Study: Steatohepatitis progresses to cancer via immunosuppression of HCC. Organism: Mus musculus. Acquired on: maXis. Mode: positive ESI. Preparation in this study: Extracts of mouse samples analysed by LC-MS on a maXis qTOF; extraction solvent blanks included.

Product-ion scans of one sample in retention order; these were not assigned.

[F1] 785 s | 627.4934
115.084 3
120.089 2
133.099 2
149.126 3
151.153 2
186.086 2
200.128 2
213.143 2
268.142 2
275.155 3
282.054 2
287.154 3
295.274 3
325.194 2
345.163 2
347.245 3
359.026 2
386.305 2
565.460 2
589.527 2
606.519 2
607.548 2
608.532 2
609.489 8
611.501 3
612.508 2
624.473 3
624.641 3
625.272 3
625.307 2
625.480 85
625.570 5
625.962 2
627.495 100

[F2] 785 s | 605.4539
79.049 5
109.099 6
117.069 5
123.116 5
193.108 4
205.045 4
218.151 6
227.105 6
229.201 5
247.246 4
265.257 4
299.260 4
307.267 5
310.296 4
324.206 9
395.281 5
397.289 4
403.362 7
405.371 4
415.316 6
417.376 10
491.418 5
503.405 8
535.483 4
559.478 5
571.506 6
585.481 6
587.509 9
589.528 9
590.523 5
602.469 4
603.330 5
603.425 17
603.500 31
603.940 8
605.451 100

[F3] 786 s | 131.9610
86.095 5
97.008 3
118.940 2
121.965 100
123.964 5
131.961 23

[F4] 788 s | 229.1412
97.099 7
121.970 14
137.964 6
163.965 10
165.957 7
168.013 4
181.967 3
184.889 6
186.087 5
186.973 11
189.121 6
189.998 5
207.047 7
229.141 100

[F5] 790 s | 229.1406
99.964 4
118.965 3
119.974 5
121.975 5
140.984 4
163.959 10
187.947 3
190.097 4
190.901 7
202.138 5
229.144 100

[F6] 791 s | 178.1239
91.057 7
135.993 14
136.050 12
154.937 6
171.950 4
178.125 100

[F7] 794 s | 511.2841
137.034 4
142.938 100
143.941 3
144.935 8
145.102 3
160.949 5
221.079 3
239.236 4
272.804 4
275.143 3
344.793 2
349.183 4
377.962 3
475.451 2
476.400 3
483.322 3
485.293 5
485.860 3
492.487 2
493.390 3
493.485 2
508.304 2
508.396 6
508.487 5
509.266 7
509.312 3
511.281 30

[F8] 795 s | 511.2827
99.119 6
135.115 5
136.118 5
137.128 3
142.938 100
144.933 6
160.948 7
169.124 6
172.049 4
183.048 4
251.088 4
264.260 4
283.275 7
393.212 4
426.807 6
440.819 3
444.801 4
449.219 5
466.400 4
469.352 7
469.994 5
471.127 6
482.426 3
484.284 6
486.995 3
487.819 5
492.283 7
509.241 12
509.342 7
509.403 3
511.285 40

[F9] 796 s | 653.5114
119.953 2
130.158 2
135.111 2
145.061 4
170.996 3
205.168 3
211.174 3
227.158 2
228.169 3
247.166 3
251.129 3
252.256 2
264.884 3
275.161 3
276.171 2
278.187 3
308.258 18
326.266 3
393.307 3
413.309 2
427.146 3
444.353 3
563.504 3
594.509 2
595.487 2
610.422 2
614.432 2
617.408 3
637.493 6
637.526 5
639.528 3
650.489 4
650.542 3
650.570 5
651.494 43
653.510 100

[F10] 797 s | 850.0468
181.125 5
228.915 5
236.961 6
266.931 18
269.940 4
278.993 5
319.930 5
320.925 6
409.941 4
419.316 7
431.944 7
451.962 16
467.961 6
484.381 4
513.954 6
531.404 4
541.960 5
552.000 7
583.984 7
590.699 6
669.517 4
675.982 13
676.964 6
758.517 4
795.547 5
807.493 5
807.926 8
807.999 100
808.059 9
808.521 8
809.003 24
809.986 4
833.655 4
846.619 5
847.622 4
850.047 23

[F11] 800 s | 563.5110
79.052 5
109.100 9
121.101 7
125.129 11
200.174 5
211.171 5
231.216 6
252.274 11
253.271 7
263.250 5
264.270 100
265.243 7
265.272 22
266.283 5
279.236 7
281.258 8
282.269 7
283.279 9
293.252 9
331.315 6
367.314 5
419.392 5
420.354 5
525.456 9
527.490 7
528.488 6
529.495 5
543.475 15
544.092 5
544.509 62
545.446 7
545.503 40
546.505 10
547.517 12
560.489 16
561.492 59

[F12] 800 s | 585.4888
83.089 2
95.083 3
105.073 2
125.092 3
125.131 3
137.099 3
147.120 3
165.162 2
169.100 3
174.136 2
185.133 2
186.141 3
191.182 4
201.163 2
203.179 4
215.181 2
265.227 3
277.216 4
307.267 2
333.278 4
337.315 2
341.250 4
347.294 3
355.304 2
361.315 2
362.319 3
373.314 4
387.329 3
401.340 2
415.360 2
521.436 3
539.441 3
567.482 9
582.452 2
583.461 6
585.491 100

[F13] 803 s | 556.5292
123.116 3
165.129 2
188.158 3
191.183 3
211.207 3
231.760 4
238.225 4
247.236 4
252.269 14
256.262 5
257.270 3
264.271 77
265.251 4
265.274 9
282.279 20
283.278 5
300.288 11
310.250 2
312.250 4
326.310 2
327.202 3
506.419 2
506.496 3
518.496 8
519.504 13
520.522 2
523.534 3
535.371 3
535.499 4
536.433 3
536.505 60
537.509 27
538.520 35
539.525 20
554.501 2
556.533 100

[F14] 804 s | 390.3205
106.064 100
107.068 10
191.137 5
217.038 7
232.161 7
322.240 6
347.115 6
373.397 6
390.326 8

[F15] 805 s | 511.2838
97.099 4
109.100 5
142.938 100
144.941 5
147.121 6
160.954 10
165.056 6
183.970 5
213.022 6
244.105 4
271.227 5
283.286 4
302.304 4
339.272 3
472.364 7
485.809 4
495.499 4
508.982 2
509.368 4
509.429 4
511.281 17

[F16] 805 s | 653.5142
85.987 3
131.078 2
164.010 2
166.099 2
226.871 3
238.879 3
242.862 2
247.170 3
259.164 2
259.206 2
263.158 2
265.212 3
277.137 3
328.239 3
335.307 2
342.212 3
342.241 2
346.240 5
347.256 4
358.246 3
540.356 2
547.033 2
550.488 3
554.152 2
584.808 3
588.523 3
620.417 4
635.463 2
649.374 3
650.511 6
650.571 2
650.626 2
651.371 3
651.492 35
651.583 3
653.510 100

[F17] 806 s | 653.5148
79.043 3
90.972 3
120.963 3
124.083 3
135.117 4
165.079 3
201.075 3
206.194 3
227.875 3
246.233 3
259.162 3
260.165 3
261.150 3
271.130 3
289.179 3
303.191 5
328.239 3
345.244 4
346.247 10
347.248 4
457.277 3
460.830 3
497.451 3
565.462 3
585.497 3
588.023 3
623.478 4
637.527 3
650.320 3
650.414 3
650.487 10
650.556 3
651.208 3
651.425 4
651.498 25
653.510 100

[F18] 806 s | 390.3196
106.063 100
107.061 6
145.104 4
159.124 8
206.001 4
258.949 4
299.069 7
332.154 5
333.257 4
342.187 2
359.164 4
373.271 2
388.237 6
388.270 11

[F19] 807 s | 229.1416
80.946 4
137.984 4
153.163 3
163.967 9
167.062 3
181.976 3
188.977 3
189.099 3
190.078 4
205.956 4
212.137 4
229.141 100

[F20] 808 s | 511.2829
89.056 7
95.086 4
110.108 4
132.096 3
142.896 4
142.938 100
144.933 4
147.009 4
159.130 3
160.947 8
177.116 2
226.221 2
242.180 3
266.254 4
282.279 3
308.806 3
344.800 3
408.251 4
421.223 2
421.401 3
423.361 2
428.802 2
456.186 2
473.186 3
489.765 3
490.476 3
491.513 3
494.482 2
505.300 4
508.287 5
508.327 2
509.151 3
509.347 2
509.416 8
509.503 10
511.287 33

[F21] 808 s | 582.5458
109.103 7
117.068 6
119.084 6
121.102 10
123.114 6
142.933 9
164.920 34
166.920 12
210.926 7
240.270 7
242.180 6
264.271 29
265.238 8
276.878 9
282.276 13
287.237 9
300.289 13
301.292 6
318.297 15
339.310 7
392.214 8
402.416 7
447.415 6
471.388 6
511.297 7
515.431 7
546.531 11
564.535 44
565.547 12
566.545 6
579.457 6
579.624 8
580.255 6
580.441 12
580.583 17
582.549 100

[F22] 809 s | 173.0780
127.947 13
130.060 19
148.976 27
150.974 10
152.008 9
158.968 5
160.970 11
173.078 100

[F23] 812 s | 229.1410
108.984 5
119.973 9
129.972 6
147.119 5
150.068 6
163.931 3
163.973 6
181.178 6
186.898 3
189.118 7
211.131 4
214.130 2
229.142 100

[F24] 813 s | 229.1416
111.062 1
119.973 3
141.982 2
145.953 2
148.089 4
163.962 2
171.992 3
173.965 2
185.132 4
186.981 4
187.983 3
189.117 3
193.164 4
206.993 2
212.127 2
219.060 3
229.141 100

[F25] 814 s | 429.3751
123.114 2
135.081 6
139.077 5
151.151 3
160.051 6
163.112 21
165.091 38
166.094 7
167.139 4
172.091 4
172.987 4
175.079 5
175.140 4
176.080 2
178.085 3
187.119 4
191.100 3
232.987 5
233.152 8
247.169 5
251.015 3
305.176 2
375.210 4
383.344 4
396.699 3
427.187 4
427.227 4
427.299 20
427.341 7
429.375 100

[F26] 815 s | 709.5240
93.067 2
144.114 2
155.107 2
209.829 3
211.088 2
218.113 2
221.079 2
245.181 2
267.120 2
271.022 2
287.181 2
299.191 3
331.203 2
345.247 2
365.129 2
385.295 2
401.227 2
416.327 3
489.018 2
568.336 2
579.976 3
607.111 2
615.566 2
630.060 3
654.539 2
664.071 3
671.405 3
672.417 2
679.384 2
706.476 3
706.570 2
706.982 2
707.444 3
707.504 4
707.582 4
709.521 100

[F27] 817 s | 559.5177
101.068 2
129.104 3
135.105 2
163.074 1
238.230 3
249.214 2
263.170 1
264.261 2
280.267 2
287.008 2
312.287 2
328.703 3
395.285 3
431.008 2
438.536 3
470.200 1
502.521 2
514.298 1
515.322 1
522.419 3
540.454 2
544.452 1
545.486 2
546.519 2
553.901 2
556.539 1
556.593 3
557.340 2
557.408 3
557.454 4
557.594 2
559.518 100

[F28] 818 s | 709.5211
101.071 4
111.114 2
145.087 2
164.918 2
171.960 3
185.081 2
187.038 3
217.196 2
226.079 3
271.240 2
285.248 2
300.298 2
301.286 2
307.221 2
364.139 3
370.190 2
403.275 4
406.170 3
432.226 2
461.807 2
623.897 2
628.322 2
659.454 4
671.402 5
672.402 2
673.408 5
674.474 2
684.390 2
703.545 2
706.482 4
706.824 3
707.355 3
707.456 8
707.535 5
707.590 2
709.523 100

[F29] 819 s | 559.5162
163.141 3
164.058 2
165.094 3
191.191 2
248.251 2
256.275 2
347.235 2
377.357 4
417.369 2
425.271 2
425.376 2
429.372 2
463.373 2
473.247 1
490.438 2
514.377 2
527.493 3
538.747 2
540.765 4
543.495 2
556.411 2
556.466 2
556.534 4
557.402 2
557.427 3
557.517 2
559.518 100

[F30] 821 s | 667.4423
80.946 18
90.979 5
102.044 5
124.118 6
131.008 6
149.067 7
154.997 7
172.948 6
227.013 6
227.155 5
231.162 5
232.915 5
267.134 25
268.131 10
277.147 5
281.276 6
307.076 10
324.209 33
325.207 7
364.045 6
507.552 8
523.454 8
587.500 6
609.496 10
610.482 8
629.519 5
630.468 7
631.468 100
632.467 47
633.474 9
645.004 6
664.443 14
664.488 9
665.427 12
665.538 5
667.444 6
